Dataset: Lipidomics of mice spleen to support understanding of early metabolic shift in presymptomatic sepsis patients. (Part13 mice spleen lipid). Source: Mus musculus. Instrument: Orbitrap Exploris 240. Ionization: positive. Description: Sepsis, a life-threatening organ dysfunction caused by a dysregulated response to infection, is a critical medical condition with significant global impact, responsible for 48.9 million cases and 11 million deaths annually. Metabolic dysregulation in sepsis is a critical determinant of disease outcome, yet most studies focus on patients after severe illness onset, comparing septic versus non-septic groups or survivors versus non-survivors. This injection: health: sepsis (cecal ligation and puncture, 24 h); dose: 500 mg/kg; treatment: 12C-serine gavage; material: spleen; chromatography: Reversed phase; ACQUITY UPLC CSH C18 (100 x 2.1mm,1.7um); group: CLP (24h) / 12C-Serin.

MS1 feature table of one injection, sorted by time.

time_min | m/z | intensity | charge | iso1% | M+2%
7.86 | 859.184 | 9.9e5 | 1 | 58 | 37
7.86 | 817.192 | 9.9e5 | 1 | 81 | -
7.86 | 784.509 | 8.7e5 | - | - | -
7.86 | 954.243 | 7.8e5 | 1 | 74 | 75
7.86 | 971.260 | 7.5e5 | 1 | 45 | -
7.86 | 820.586 | 6.9e5 | - | - | -
7.86 | 934.127 | 4.8e5 | - | - | -
7.86 | 935.125 | 4.7e5 | - | - | -
7.86 | 519.139 | 4.5e5 | - | - | -
7.87 | 919.153 | 5.3e5 | 1 | 39 | -
7.87 | 839.197 | 4.7e5 | 1 | 59 | -
7.89 | 912.197 | 3.3e6 | 1 | 89 | 76
7.89 | 970.258 | 1.1e6 | - | - | -
7.89 | 912.287 | 9.1e5 | 1 | 37 | -
7.89 | 819.192 | 7.0e5 | 1 | 40 | -
7.89 | 778.474 | 5.8e5 | 1 | 44 | -
7.89 | 821.588 | 4.5e5 | 1 | 38 | -
7.90 | 806.567 | 6.0e6 | 1 | 50 | -
7.90 | 762.504 | 1.8e6 | 1 | 46 | -
7.90 | 822.541 | 1.5e6 | 1 | 41 | -
7.90 | 873.160 | 1.4e6 | 1 | 85 | -
7.90 | 857.185 | 1.2e6 | - | - | -
7.90 | 816.551 | 1.0e6 | 1 | 58 | -
7.90 | 856.584 | 8.9e5 | 1 | 49 | -
7.90 | 933.128 | 5.5e5 | - | - | -
7.90 | 917.151 | 5.1e5 | - | - | -
7.90 | 813.610 | 4.9e5 | - | - | -
7.90 | 371.241 | 4.5e5 | - | - | -
7.91 | 1480.039 | 5.3e5 | 1 | 89 | 34
7.91 | 868.538 | 4.9e5 | - | - | -
7.96 | 761.201 | 2.2e6 | - | - | -
7.96 | 1062.218 | 8.1e5 | - | - | -
7.98 | 1166.134 | 2.9e6 | - | - | -
7.98 | 1164.135 | 1.9e6 | - | - | -
7.98 | 1063.216 | 1.1e6 | - | - | -
7.99 | 1221.203 | 2.5e6 | 1 | 100 | 95
8.00 | 988.214 | 1.0e6 | - | - | -
8.01 | 965.297 | 6.6e6 | - | - | -
8.01 | 792.591 | 6.1e6 | - | - | -
8.01 | 357.067 | 2.7e6 | - | - | -
8.01 | 977.281 | 2.1e6 | - | - | -
8.02 | 892.230 | 6.8e6 | - | - | -
8.02 | 360.029 | 4.0e6 | - | - | -
8.02 | 939.287 | 4.0e6 | 1 | 76 | 57
8.02 | 950.284 | 3.0e6 | - | - | -
8.02 | 1165.137 | 2.8e6 | - | - | -
8.02 | 932.214 | 2.4e6 | - | - | -
8.02 | 446.120 | 1.7e6 | - | - | -
8.03 | 926.111 | 4.3e6 | - | - | -
8.03 | 223.064 | 2.7e6 | - | - | -
8.03 | 301.058 | 2.1e6 | - | - | -
8.03 | 283.030 | 1.7e6 | - | - | -
8.03 | 894.229 | 1.7e6 | - | - | -
8.03 | 231.814 | 1.5e6 | - | - | -
8.04 | 285.010 | 6.4e6 | - | - | -
8.04 | 793.593 | 4.4e6 | - | - | -
8.04 | 928.144 | 3.9e6 | - | - | -
8.04 | 231.071 | 3.9e6 | - | - | -
8.04 | 225.043 | 3.6e6 | - | - | -
8.04 | 231.321 | 3.0e6 | - | - | -
8.04 | 227.022 | 3.0e6 | - | - | -
8.04 | 361.026 | 2.5e6 | - | - | -
8.04 | 231.571 | 2.3e6 | - | - | -
8.04 | 231.314 | 2.1e6 | - | - | -
8.04 | 880.280 | 1.9e6 | - | - | -
8.04 | 231.820 | 1.8e6 | - | - | -
8.04 | 248.059 | 1.7e6 | - | - | -
8.05 | 429.089 | 5.8e6 | - | - | -
8.05 | 854.249 | 5.8e6 | - | - | -
8.05 | 909.246 | 3.1e6 | - | - | -
8.05 | 430.089 | 3.0e6 | - | - | -
8.05 | 415.037 | 2.1e6 | - | - | -
8.05 | 281.051 | 2.1e6 | - | - | -
8.05 | 976.282 | 1.8e6 | - | - | -
8.05 | 231.563 | 1.7e6 | - | - | -
8.05 | 911.247 | 1.6e6 | - | - | -
8.05 | 656.125 | 1.3e6 | - | - | -
8.05 | 231.442 | 1.3e6 | - | - | -
8.06 | 951.283 | 6.1e6 | - | - | -
8.06 | 893.228 | 5.7e6 | - | - | -
8.06 | 300.062 | 3.2e6 | - | - | -
8.06 | 431.087 | 2.6e6 | - | - | -
8.06 | 341.018 | 2.4e6 | - | - | -
8.06 | 906.314 | 2.3e6 | - | - | -
8.06 | 231.064 | 2.0e6 | - | - | -
8.06 | 519.139 | 1.9e6 | - | - | -
8.06 | 447.117 | 1.4e6 | - | - | -
8.08 | 833.224 | 5.4e6 | 1 | 69 | 75
8.08 | 445.120 | 4.7e6 | - | - | -
8.08 | 308.026 | 4.1e6 | - | - | -
8.08 | 269.978 | 1.9e6 | - | - | -
8.08 | 344.976 | 1.2e6 | - | - | -
8.09 | 268.978 | 6.5e6 | - | - | -
8.09 | 203.081 | 3.6e6 | - | - | -
8.09 | 975.281 | 2.2e6 | - | - | -
8.09 | 702.212 | 1.8e6 | - | - | -
8.09 | 703.215 | 1.7e6 | - | - | -
8.10 | 938.286 | 5.4e6 | - | - | -
8.10 | 818.212 | 3.5e6 | - | - | -
8.10 | 879.284 | 3.3e6 | - | - | -
8.10 | 286.010 | 1.3e6 | - | - | -
8.11 | 653.125 | 5.6e6 | 1 | 49 | 47
8.11 | 782.569 | 1.8e6 | - | - | -
8.12 | 878.283 | 3.1e6 | - | - | -
8.12 | 747.171 | 1.8e6 | - | - | -
8.12 | 836.222 | 1.7e6 | - | - | -
8.14 | 912.216 | 1.7e6 | 1 | 71 | -
8.15 | 628.195 | 1.4e6 | - | - | -
8.15 | 744.260 | 1.3e6 | - | - | -
8.15 | 796.584 | 1.2e6 | - | - | -
8.17 | 922.308 | 1.0e6 | - | - | -
8.17 | 749.151 | 7.3e5 | - | - | -
8.17 | 788.519 | 7.0e5 | - | - | -
8.17 | 860.233 | 5.6e5 | 1 | 60 | -
8.18 | 752.607 | 5.0e6 | - | - | -
8.18 | 745.153 | 3.4e6 | 1 | 65 | 60
8.18 | 866.247 | 1.6e6 | 1 | 76 | 60
8.18 | 783.572 | 7.8e5 | - | - | -
8.18 | 826.702 | 4.9e5 | - | - | -
8.19 | 792.550 | 1.5e6 | - | - | -
8.19 | 704.212 | 9.9e5 | - | - | -
8.19 | 732.553 | 8.4e5 | - | - | -
8.19 | 728.143 | 5.1e5 | - | - | -
8.21 | 692.559 | 2.4e6 | 1 | 58 | -
8.21 | 718.529 | 1.5e6 | - | - | -
8.21 | 629.195 | 7.0e5 | - | - | -
8.21 | 893.253 | 5.5e5 | - | - | -
8.21 | 630.194 | 4.9e5 | - | - | -
8.22 | 808.585 | 4.9e6 | - | - | -
8.22 | 885.259 | 2.0e6 | 1 | 35 | -
8.22 | 878.243 | 1.9e6 | 1 | 87 | -
8.23 | 762.202 | 1.0e6 | - | - | -
8.23 | 794.602 | 5.3e5 | - | - | -
8.23 | 879.156 | 4.7e5 | - | - | -
8.24 | 738.504 | 6.1e5 | - | - | -
8.24 | 555.177 | 4.7e5 | - | - | -
8.25 | 746.570 | 5.9e6 | 1 | 50 | -
8.25 | 806.568 | 1.5e6 | - | - | -
8.25 | 746.259 | 6.4e5 | - | - | -
8.25 | 837.213 | 6.0e5 | - | - | -
8.26 | 1164.137 | 4.8e6 | 1 | 95 | 107
8.26 | 1222.198 | 3.2e6 | 1 | 58 | 41
8.26 | 1192.168 | 8.3e5 | 1 | 115 | 106
8.26 | 793.555 | 7.5e5 | 1 | 35 | -
8.26 | 671.154 | 4.4e5 | - | - | -
8.27 | 1220.200 | 2.4e6 | 1 | 104 | -
8.27 | 781.230 | 9.8e5 | - | - | -
8.28 | 941.285 | 6.8e5 | 1 | 48 | -
8.28 | 1206.184 | 5.2e5 | 1 | 112 | 91
8.29 | 986.219 | 1.5e6 | - | - | -
8.29 | 782.188 | 8.4e5 | - | - | -
8.29 | 783.186 | 7.3e5 | 1 | 44 | -
8.29 | 722.273 | 6.0e5 | - | - | -
8.29 | 788.553 | 5.8e5 | - | - | -
8.29 | 723.274 | 5.3e5 | - | - | -
8.29 | 1164.228 | 5.0e5 | - | - | -
8.30 | 804.265 | 6.4e6 | 1 | 72 | 66
8.30 | 1104.171 | 3.9e6 | 1 | 90 | 107
8.30 | 797.162 | 1.2e6 | 1 | 72 | 64
8.30 | 821.616 | 9.5e5 | 1 | 47 | -
8.30 | 1160.233 | 9.0e5 | 1 | 98 | 106
8.30 | 1134.200 | 6.5e5 | 1 | 63 | -
8.30 | 1132.201 | 5.4e5 | 1 | 94 | -
8.30 | 669.155 | 5.3e5 | - | - | -
8.30 | 1014.249 | 4.8e5 | 1 | 76 | 68
8.30 | 832.583 | 4.5e5 | - | - | -
8.31 | 818.279 | 3.2e6 | 1 | 77 | 62
8.32 | 770.510 | 2.0e6 | 1 | 52 | 14
8.32 | 988.216 | 1.3e6 | 1 | 56 | 40
8.32 | 786.477 | 8.1e5 | - | - | -
8.32 | 854.462 | 5.3e5 | 1 | 44 | -
8.32 | 792.492 | 4.8e5 | - | - | -
8.34 | 781.187 | 1.0e6 | - | - | -
8.34 | 984.236 | 8.1e5 | 1 | 95 | -
8.35 | 911.219 | 6.7e6 | 1 | 83 | 53
8.35 | 967.282 | 1.3e6 | - | - | -
8.35 | 987.218 | 1.2e6 | - | - | -
8.35 | 966.282 | 1.2e6 | - | - | -
8.35 | 832.295 | 9.3e5 | - | - | -
8.35 | 833.296 | 8.7e5 | 1 | 60 | 34
8.35 | 955.244 | 5.1e5 | 1 | 89 | -
8.36 | 968.259 | 1.8e6 | 1 | 87 | 79
8.36 | 941.230 | 8.9e5 | - | - | -
8.36 | 1043.279 | 4.9e5 | 1 | 88 | 57
8.38 | 954.244 | 5.7e5 | - | - | -
8.38 | 917.151 | 4.9e5 | 1 | 79 | -
8.39 | 1042.280 | 4.7e5 | - | - | -
8.40 | 940.230 | 1.1e6 | - | - | -
8.40 | 942.228 | 8.2e5 | 1 | 64 | -
8.41 | 860.616 | 6.4e5 | 1 | 54 | -
8.43 | 836.197 | 1.8e6 | - | - | -
8.43 | 837.199 | 1.6e6 | 1 | 83 | 41
8.45 | 864.230 | 1.0e6 | 1 | 78 | 60
8.47 | 778.538 | 6.4e5 | 1 | 53 | 23
8.48 | 796.585 | 3.0e6 | 1 | 48 | 16
8.49 | 742.538 | 5.5e6 | 1 | 48 | 12
8.49 | 792.553 | 1.3e6 | 1 | 56 | 15
8.50 | 814.560 | 2.1e6 | 1 | 51 | -
8.51 | 1028.223 | 4.9e5 | 1 | 102 | 96
8.52 | 718.575 | 4.9e6 | 1 | 45 | 11
